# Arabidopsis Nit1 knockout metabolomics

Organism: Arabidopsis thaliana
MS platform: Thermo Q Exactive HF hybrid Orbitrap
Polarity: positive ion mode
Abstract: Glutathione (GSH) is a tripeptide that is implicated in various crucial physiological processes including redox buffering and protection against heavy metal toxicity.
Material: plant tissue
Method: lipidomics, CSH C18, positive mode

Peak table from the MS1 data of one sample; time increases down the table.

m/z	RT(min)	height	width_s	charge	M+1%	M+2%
635.5764	7.67	6.0e5	4	1	47	-
912.7509	7.67	5.5e5	2	1	61	-
934.7341	7.67	5.4e5	3	-	-	-
236.1678	7.68	2.6e6	12	1	10	-
784.5494	7.68	2.1e6	6	1	58	16
685.6652	7.68	1.8e6	5	1	53	13
1000.7585	7.68	8.9e5	3	1	64	-
795.6760	7.68	8.7e5	4	-	-	-
397.3833	7.68	7.1e5	5	1	43	-
533.4365	7.68	7.1e5	3	1	24	-
247.1668	7.68	6.3e5	52	-	-	-
549.4884	7.68	6.1e5	3	1	27	-
850.6307	7.68	4.0e6	3	1	53	16
192.1631	7.68	2.9e6	4	2	17	-
192.4138	7.68	1.8e6	4	-	-	-
789.5937	7.68	1.5e6	5	-	-	-
750.6301	7.68	1.2e6	5	-	-	-
192.4194	7.68	1.2e6	3	-	-	-
772.2735	7.68	1.1e6	3	1	62	54
854.6872	7.68	1.0e6	2	1	71	-
737.6217	7.68	1.0e6	3	-	-	-
801.7327	7.68	9.1e5	4	-	-	-
769.4883	7.68	7.7e5	5	1	55	-
392.7785	7.68	6.8e5	4	2	44	-
194.1213	7.68	5.7e5	8	-	-	-
151.0755	7.69	5.2e6	4	1	10	-
192.1687	7.69	2.0e6	3	2	18	-
413.8018	7.69	8.0e5	7	2	54	-
812.6556	7.69	7.7e5	2	1	43	-
669.5608	7.69	7.7e5	3	1	54	-
129.1024	7.69	6.1e5	27	-	-	-
599.5554	7.69	5.5e5	3	1	54	-
1131.2945	7.69	5.3e5	2	1	72	61
766.6520	7.69	2.6e6	5	1	50	-
817.7264	7.69	1.2e6	4	-	-	-
601.4979	7.69	9.7e5	3	1	35	-
177.1640	7.69	8.2e5	5	-	-	-
367.2677	7.69	7.1e5	11	-	-	-
191.1068	7.69	7.1e5	4	-	-	-
550.4178	7.69	6.5e5	3	-	-	-
231.2109	7.69	5.8e5	6	-	-	-
663.6079	7.69	5.6e5	4	-	-	-
206.0895	7.70	1.2e6	64	-	-	-
273.2580	7.70	7.4e5	5	-	-	-
522.5616	7.70	7.2e5	4	-	-	-
546.5265	7.71	5.5e5	3	-	-	-
886.7355	7.72	3.4e6	4	1	60	19
816.7230	7.72	1.9e6	4	-	-	-
892.2435	7.72	1.3e6	3	1	75	73
531.4931	7.72	6.1e5	4	1	42	-
545.5086	7.72	5.9e5	4	-	-	-
259.2423	7.72	5.9e5	6	-	-	-
327.3050	7.72	5.5e5	5	-	-	-
217.1952	7.72	5.4e5	6	-	-	-
908.7170	7.73	3.6e6	4	1	49	-
448.8409	7.73	1.8e6	4	2	57	-
162.1490	7.73	1.5e6	3	-	-	-
162.1534	7.73	1.0e6	3	-	-	-
896.6730	7.73	9.8e5	3	1	55	15
772.6135	7.73	9.6e5	5	-	-	-
790.5970	7.73	9.6e5	5	-	-	-
407.3676	7.73	9.6e5	7	-	-	-
669.5369	7.73	7.7e5	3	1	49	-
162.3998	7.73	7.6e5	3	-	-	-
821.6783	7.73	6.9e5	2	1	83	-
479.3930	7.73	6.1e5	3	-	-	-
724.6830	7.73	6.0e5	2	1	44	-
771.6075	7.73	5.6e5	2	-	-	-
214.1004	7.74	1.1e6	7	-	-	-
633.5438	7.75	8.8e5	4	-	-	-
800.7291	7.78	2.2e6	4	1	60	21
646.5931	7.79	1.9e6	4	1	49	-
805.6843	7.79	1.5e6	4	1	53	22
700.6076	7.79	6.8e5	3	1	50	-
782.7179	7.79	6.6e5	4	1	68	-
324.2173	7.80	1.6e6	19	-	-	-
413.2667	7.80	1.5e6	6	1	38	-
789.6171	7.80	1.1e6	4	1	53	19
722.6458	7.80	8.4e5	4	1	43	9
214.1021	7.81	1.3e6	7	-	-	-
835.6436	7.82	2.1e6	4	1	55	18
302.1448	7.83	1.1e6	7	-	-	-
830.6885	7.84	2.2e6	5	1	55	16
214.0803	7.84	1.8e6	19	-	-	-
395.3677	7.84	8.6e5	7	1	35	14
775.6799	7.84	8.2e5	4	1	57	8
787.6011	7.84	7.9e5	4	-	-	-
694.6723	7.84	6.4e5	4	1	62	-
1037.7952	7.84	5.7e5	4	1	73	-
770.7248	7.84	5.5e5	4	1	55	-
279.1527	7.85	6.6e5	2	-	-	-
690.6386	7.86	1.9e6	4	1	49	12
884.7870	7.86	5.5e5	6	1	71	-
397.3834	7.87	4.1e6	3	1	31	6
813.6227	7.87	3.6e6	3	1	63	20
782.6457	7.87	2.9e6	4	1	56	-
715.6397	7.87	1.8e6	5	-	-	-
710.6667	7.87	1.6e6	5	1	53	14
854.6649	7.87	1.5e6	3	1	56	-
747.6085	7.87	1.4e6	5	1	69	-
